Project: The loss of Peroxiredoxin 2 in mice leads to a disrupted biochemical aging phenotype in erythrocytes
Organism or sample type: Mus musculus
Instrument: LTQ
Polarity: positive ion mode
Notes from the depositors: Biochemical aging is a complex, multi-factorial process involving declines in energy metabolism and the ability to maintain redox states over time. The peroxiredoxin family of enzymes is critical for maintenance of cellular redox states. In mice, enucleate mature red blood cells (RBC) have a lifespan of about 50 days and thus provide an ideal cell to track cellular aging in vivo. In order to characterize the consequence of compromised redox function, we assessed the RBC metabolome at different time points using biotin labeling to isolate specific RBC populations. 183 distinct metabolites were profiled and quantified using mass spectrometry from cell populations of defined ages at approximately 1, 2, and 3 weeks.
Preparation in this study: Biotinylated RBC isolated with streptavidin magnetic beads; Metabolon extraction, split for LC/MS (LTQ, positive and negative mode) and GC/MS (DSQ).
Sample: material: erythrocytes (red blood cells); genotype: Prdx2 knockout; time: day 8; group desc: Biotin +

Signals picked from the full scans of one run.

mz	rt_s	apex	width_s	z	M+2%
760.3	332	2.4e4	7	-	-
598.1	332	2.4e4	3	-	-
841.9	332	2.1e4	3	-	-
778.5	332	2.1e4	3	-	-
572.3	332	1.9e4	4	-	-
632.5	332	1.4e4	3	-	-
763.4	332	1.3e4	2	-	-
623.6	332	1.3e4	4	-	-
226.2	332	1.0e4	9	-	-
466.1	332	6.9e4	2	1	-
392.1	332	5.6e4	10	-	-
594.4	332	5.1e4	2	1	-
315.2	332	4.6e4	2	-	-
767.8	332	4.0e4	4	-	-
635.6	332	3.9e4	4	-	-
616.3	332	3.8e4	4	-	-
756.3	332	3.4e4	4	-	-
774.5	332	3.4e4	5	-	-
796.0	332	3.1e4	2	-	-
628.2	332	2.8e4	6	-	-
612.2	332	2.6e4	3	-	-
855.7	332	2.3e4	3	-	-
370.6	332	2.2e4	3	-	-
561.5	332	2.1e4	6	-	-
914.4	332	1.9e4	6	-	-
822.5	333	7.0e4	2	-	-
546.4	333	6.9e4	2	-	-
680.0	333	6.7e4	4	1	-
902.2	333	6.6e4	2	-	-
463.5	333	6.6e4	3	-	-
846.6	333	6.4e4	2	1	-
333.2	333	6.3e4	2	-	-
810.6	333	6.2e4	4	-	-
337.2	333	5.9e4	5	-	-
860.4	333	5.5e4	2	-	-
798.5	333	4.8e4	3	1	-
842.6	333	4.8e4	4	-	-
147.2	333	4.7e4	21	-	-
824.5	333	4.5e4	9	-	-
349.3	333	4.2e4	3	-	-
792.6	333	4.1e4	2	1	-
642.8	333	4.1e4	2	-	-
210.2	333	4.1e4	7	-	-
805.0	333	3.9e4	3	-	-
509.2	333	3.7e4	4	-	-
600.4	333	3.7e4	3	1	-
685.5	333	3.5e4	4	-	-
905.2	333	3.2e4	2	1	-
826.6	333	3.2e4	6	-	-
641.6	333	2.9e4	4	-	-
904.4	333	2.8e4	6	-	-
862.5	333	2.8e4	7	-	-
903.5	333	2.7e4	4	-	-
877.6	333	2.7e4	4	-	-
880.5	333	2.6e4	5	1	-
784.6	333	2.5e4	8	-	-
794.4	333	2.3e4	2	-	-
853.7	333	2.2e4	6	-	-
865.6	333	2.0e4	5	-	-
699.0	333	1.7e4	3	-	-
674.4	333	1.6e4	5	-	-
220.2	333	1.4e4	5	-	-
335.2	333	6.9e4	3	-	-
331.3	333	6.9e4	2	-	-
243.3	333	6.8e4	2	-	-
468.2	333	5.2e4	3	-	-
782.6	333	4.5e4	2	-	-
512.3	333	4.4e4	3	-	-
861.8	333	3.9e4	2	1	-
473.3	333	3.7e4	5	-	-
856.6	333	3.3e4	2	-	-
732.3	333	3.2e4	3	1	-
577.8	333	3.1e4	4	-	-
878.3	333	3.0e4	3	1	-
462.3	333	2.8e4	6	-	-
743.4	333	2.5e4	8	-	-
660.5	333	2.5e4	4	-	-
696.7	333	2.0e4	4	-	-
235.2	333	1.7e4	11	-	-
734.4	333	1.7e4	5	-	-
192.1	333	1.5e4	4	-	-
429.4	334	6.9e4	2	-	-
773.4	334	4.7e4	2	-	-
664.4	334	4.5e4	5	-	-
339.2	334	4.3e4	4	-	-
424.4	334	4.2e4	4	-	-
586.2	334	4.0e4	4	-	-
666.5	334	3.7e4	6	1	-
779.6	334	3.4e4	4	1	-
224.1	334	3.4e4	12	-	-
644.4	334	3.3e4	4	-	-
688.4	334	3.1e4	6	-	-
803.8	334	2.7e4	9	-	-
564.4	334	2.6e4	5	-	-
788.6	334	2.6e4	2	-	-
657.3	334	2.4e4	6	-	-
750.6	334	2.2e4	3	-	-
738.1	334	2.2e4	3	-	-
629.2	334	2.1e4	4	-	-
654.2	334	2.0e4	2	1	-
675.3	334	1.4e4	8	-	-
366.2	334	6.7e4	4	-	-
486.2	334	5.1e4	3	-	-
666.1	334	4.8e4	4	1	-
297.3	334	4.7e4	7	-	-
390.4	334	4.6e4	3	-	-
306.4	334	3.7e4	6	-	-
293.3	334	3.4e4	4	-	-
558.2	334	3.3e4	4	1	-
451.1	334	3.0e4	4	-	-
866.6	334	3.0e4	3	-	-
491.5	334	2.7e4	17	-	-
858.4	334	2.5e4	3	-	-
327.5	334	5.5e4	3	-	-
667.9	334	2.8e4	3	-	-
508.2	334	2.4e4	2	-	-
275.5	334	1.8e4	2	-	-
718.5	334	1.8e4	3	-	-
537.3	334	1.7e4	6	-	-
525.4	334	1.7e4	7	-	-
579.6	334	1.6e4	7	-	-
247.2	334	1.3e4	4	-	-
204.2	335	5.2e4	25	-	-
870.6	335	4.2e4	5	1	-
506.2	335	3.8e4	3	-	-
351.3	335	4.3e4	3	-	-
864.0	335	3.6e4	4	-	-
452.2	335	3.4e4	8	-	-
661.9	335	2.6e4	2	-	-
853.3	335	2.4e4	4	-	-
606.3	335	1.9e4	8	-	-
153.2	335	1.5e4	4	-	-
695.1	336	3.5e4	5	-	-
178.2	336	2.6e4	22	-	-
693.4	336	2.3e4	4	-	-
133.1	336	1.9e4	4	-	-
699.7	336	1.8e4	5	-	-
687.8	336	1.7e4	5	-	-
868.4	336	1.7e4	8	-	-
875.9	336	1.3e4	5	-	-
694.5	336	6.7e4	3	-	-
805.6	336	4.1e4	4	-	-
556.2	336	3.7e4	2	-	-
114.2	336	3.4e4	5	-	-
593.5	336	2.3e4	4	-	-
155.1	336	1.7e4	24	-	-
508.5	336	1.3e4	3	-	-
828.5	336	6.4e4	3	-	-
831.8	336	6.2e4	6	-	-
494.3	336	3.4e4	3	-	-
663.6	336	3.0e4	3	-	-
672.3	336	2.6e4	3	-	-
728.6	336	2.6e4	12	-	-
851.7	336	1.9e4	3	-	-
218.1	336	1.8e4	9	-	-
889.6	336	1.4e4	3	-	-
735.7	336	1.0e4	4	-	-
719.4	336	9.5e3	3	-	-
830.4	337	3.9e4	3	-	-
697.6	337	2.9e4	4	-	-
240.2	337	2.3e4	11	-	-
492.2	337	2.3e4	3	-	-
312.3	337	2.0e4	12	-	-
788.2	337	1.9e4	3	-	-
772.4	337	1.8e4	2	-	-
513.2	337	1.6e4	4	-	-
250.2	337	1.6e4	6	-	-
869.6	337	1.4e4	2	-	-
846.2	337	1.2e4	3	-	-
194.1	337	1.1e4	4	-	-
424.2	337	1.1e4	2	-	-
405.2	337	4.1e4	2	-	-
764.2	337	2.6e4	4	-	-
614.3	337	2.3e4	9	-	-
658.4	337	2.3e4	2	-	-
904.3	337	1.5e4	4	-	-
548.4	337	1.3e4	4	-	-
886.8	337	1.2e4	3	-	-
570.4	338	2.5e4	7	-	-
615.4	338	2.1e4	1	-	-
390.4	338	1.8e4	2	-	-
610.2	338	1.4e4	4	-	-
572.2	338	1.2e4	3	-	-
914.0	338	2.7e4	3	1	-
578.9	338	2.1e4	5	-	-
146.4	338	1.8e4	3	-	-
879.9	338	1.7e4	3	-	-
554.2	338	1.7e4	5	-	-
543.3	338	1.5e4	7	-	-
794.2	338	1.5e4	3	-	-
920.4	338	1.3e4	3	-	-
512.1	338	5.7e4	2	-	-
894.2	338	3.5e4	3	-	-
540.0	338	3.4e4	4	-	-
541.5	338	2.8e4	4	-	-
779.4	338	2.7e4	2	-	-
529.1	338	2.2e4	2	-	-
261.3	338	1.7e4	2	-	-
888.3	338	1.5e4	3	-	-
438.5	339	6.4e4	3	-	-
567.8	339	3.1e4	6	-	-
852.8	339	2.8e4	11	-	-
708.3	339	1.8e4	7	-	-
256.3	339	5.3e4	5	-	-
849.8	339	2.8e4	4	-	-
569.0	339	2.6e4	4	-	-
164.2	339	2.3e4	2	-	-
609.5	339	1.9e4	6	-	-
487.3	339	1.7e4	5	-	-
742.1	339	1.7e4	2	-	-
219.1	339	1.2e4	6	-	-
483.4	339	1.2e4	2	-	-
728.1	339	3.9e4	2	-	-
737.4	339	3.4e4	2	-	-
403.4	339	3.0e4	2	-	-
793.5	339	2.8e4	7	-	-
744.4	339	2.7e4	4	-	-
244.2	339	2.0e4	17	-	-
713.9	339	1.6e4	2	-	-
910.6	339	1.1e4	4	-	-
426.2	340	6.5e4	13	-	-
755.5	340	4.2e4	4	-	-
389.4	340	3.7e4	4	-	-
739.9	340	3.5e4	3	-	-
350.3	340	3.2e4	2	-	-
827.4	340	2.6e4	3	-	-
736.0	340	1.8e4	2	-	-
158.2	340	1.8e4	16	-	-
634.3	340	1.5e4	5	-	-
527.3	340	1.4e4	4	-	-
519.4	340	1.4e4	14	-	-
536.1	340	1.2e4	3	-	-
730.3	340	1.2e4	2	-	-
329.4	340	6.9e4	6	-	-
755.2	340	5.5e4	4	1	-
313.2	340	4.2e4	4	-	-
678.5	340	4.0e4	4	-	-
363.2	340	3.5e4	8	-	-
829.9	340	3.1e4	3	1	-
327.3	340	3.0e4	6	-	-
877.3	340	2.6e4	10	-	-
352.4	340	2.5e4	11	-	-
721.1	340	2.4e4	2	-	-
163.2	340	2.2e4	7	-	-
416.2	340	2.1e4	8	-	-
558.2	340	1.5e4	4	-	-
465.3	340	1.5e4	4	-	-
127.1	340	1.5e4	7	-	-
792.5	341	4.6e4	5	-	-
773.5	341	4.1e4	5	-	-
804.8	341	3.7e4	3	-	-
492.2	341	3.1e4	4	-	-
685.5	341	3.1e4	7	-	-
373.3	341	2.8e4	4	-	-
490.2	341	2.7e4	6	-	-
381.4	341	2.4e4	8	-	-
668.5	341	1.9e4	7	1	-
923.7	341	1.7e4	3	-	-
514.2	341	1.6e4	9	-	-
646.0	341	1.5e4	4	-	-
191.2	341	1.4e4	4	-	-
907.6	341	1.2e4	2	-	-
361.4	341	3.9e4	15	-	-
732.4	341	3.3e4	9	1	-
846.5	341	3.0e4	6	-	-
914.2	341	3.0e4	4	-	-
630.5	341	2.6e4	3	-	-
667.5	341	2.6e4	5	-	-
878.5	341	2.4e4	5	-	-
729.4	341	2.3e4	6	-	-
902.6	341	2.3e4	7	-	-
294.2	341	2.2e4	8	-	-
358.1	341	2.1e4	6	-	-
872.1	341	2.1e4	3	-	-
859.1	341	1.9e4	2	-	-
265.3	341	1.6e4	4	-	-
690.3	341	1.5e4	5	-	-
938.6	341	1.4e4	3	-	-
515.5	341	1.4e4	5	-	-
930.4	341	1.3e4	7	-	-
853.6	341	3.9e4	2	-	-
915.3	341	3.5e4	5	-	-
636.2	341	2.9e4	11	-	-
466.2	341	2.5e4	4	-	-
437.4	341	2.2e4	5	-	-
345.3	341	2.1e4	8	-	-
885.7	341	1.8e4	7	-	-
533.4	341	1.5e4	2	-	-
267.3	341	1.3e4	8	-	-
506.2	341	1.1e4	5	-	-
784.5	342	5.3e4	3	-	-
772.6	342	4.7e4	6	-	-
255.2	342	4.4e4	4	-	-
829.7	342	3.6e4	2	-	-
746.7	342	2.6e4	3	-	-
608.4	342	2.4e4	2	-	-
850.4	342	2.3e4	8	-	-
464.5	342	2.3e4	4	-	-
903.7	342	2.2e4	5	-	-
566.5	342	1.9e4	2	-	-
762.6	342	1.9e4	3	-	-
610.6	342	1.9e4	4	-	-
291.4	342	1.7e4	12	-	-
644.2	342	1.3e4	2	-	-
764.2	342	1.0e4	3	-	-
676.4	342	6.8e4	2	-	-
482.0	342	6.1e4	2	-	-
768.5	342	3.6e4	4	1	-
854.5	342	3.6e4	6	1	-
794.5	342	3.6e4	6	-	-
686.6	342	2.9e4	7	-	-
767.2	342	2.4e4	3	-	-
636.0	342	2.2e4	5	-	-
674.2	342	1.6e4	8	-	-
262.2	342	1.6e4	12	-	-
509.4	342	1.6e4	5	-	-
247.1	342	1.4e4	20	-	-
292.2	342	1.3e4	3	-	-
621.6	342	1.2e4	5	-	-
346.2	343	6.3e4	4	-	-
662.4	343	5.5e4	8	-	-
716.1	343	3.6e4	5	-	-
164.2	343	3.4e4	2	-	-
341.2	343	2.9e4	4	-	-
717.3	343	2.9e4	6	-	-
751.6	343	2.4e4	8	-	-
229.2	343	2.4e4	14	-	-
867.7	343	2.1e4	4	-	-
508.2	343	2.1e4	4	-	-
758.7	343	2.1e4	6	-	-
759.6	343	2.0e4	4	-	-
264.2	343	1.7e4	4	-	-
927.8	343	1.6e4	6	-	-
436.1	343	5.9e4	8	-	-
383.4	343	5.9e4	13	-	-
228.2	343	3.1e4	5	-	-
729.1	343	2.9e4	4	-	-
718.2	343	2.8e4	4	-	-
790.2	343	2.7e4	4	1	-
592.3	343	2.2e4	6	-	-
860.4	343	2.1e4	5	-	-
517.4	343	1.9e4	4	-	-
742.3	343	1.6e4	2	-	-
591.4	343	1.4e4	3	-	-
248.1	343	1.4e4	5	-	-
406.4	343	6.7e4	3	-	-
801.5	343	4.2e4	5	-	-
379.3	343	3.9e4	6	-	-
114.2	343	3.4e4	20	-	-
848.5	343	2.7e4	5	-	-
849.7	343	2.6e4	2	-	-
511.3	343	2.3e4	6	-	-
647.6	343	2.2e4	4	-	-
863.7	343	2.1e4	4	-	-
334.2	343	2.0e4	17	-	-
600.3	343	1.9e4	17	-	-
493.4	343	1.7e4	8	-	-
580.1	343	1.7e4	3	-	-
635.4	343	1.6e4	5	-	-
131.2	343	1.5e4	20	-	-
160.4	344	4.3e4	3	-	-
310.3	344	4.1e4	2	-	-
799.4	344	3.9e4	2	-	-
721.7	344	3.7e4	6	-	-
374.2	344	3.6e4	2	-	-
872.5	344	3.4e4	8	1	-
584.2	344	3.3e4	3	-	-
449.4	344	3.3e4	11	-	-
628.3	344	3.1e4	2	-	-
728.5	344	3.1e4	6	-	-
777.9	344	3.0e4	5	-	-
578.5	344	2.7e4	2	-	-
903.4	344	2.6e4	4	-	-
311.3	344	2.4e4	6	-	-
738.3	344	2.4e4	11	-	-
316.2	344	2.3e4	9	-	-
650.5	344	2.2e4	2	1	-
295.3	344	2.2e4	15	-	-
895.7	344	1.9e4	2	1	-
216.2	344	1.7e4	22	-	-
590.0	344	6.5e4	3	1	-
795.7	344	5.8e4	5	-	-
553.4	344	5.8e4	2	1	-
664.2	344	4.6e4	9	1	-
802.3	344	4.3e4	3	1	-
540.4	344	3.1e4	6	-	-
196.1	344	2.9e4	20	-	-
530.0	344	2.8e4	2	-	-
218.1	344	2.6e4	14	-	-
569.2	344	2.3e4	4	-	-
745.6	344	1.9e4	6	-	-
880.5	344	1.9e4	6	-	-
340.4	344	1.9e4	4	-	-
488.3	344	1.9e4	7	-	-
695.4	344	1.7e4	4	-	-
242.3	344	1.7e4	4	-	-
430.3	344	1.5e4	2	-	-
633.5	344	1.3e4	4	-	-
593.3	344	1.2e4	4	-	-
563.4	345	5.0e4	2	-	-
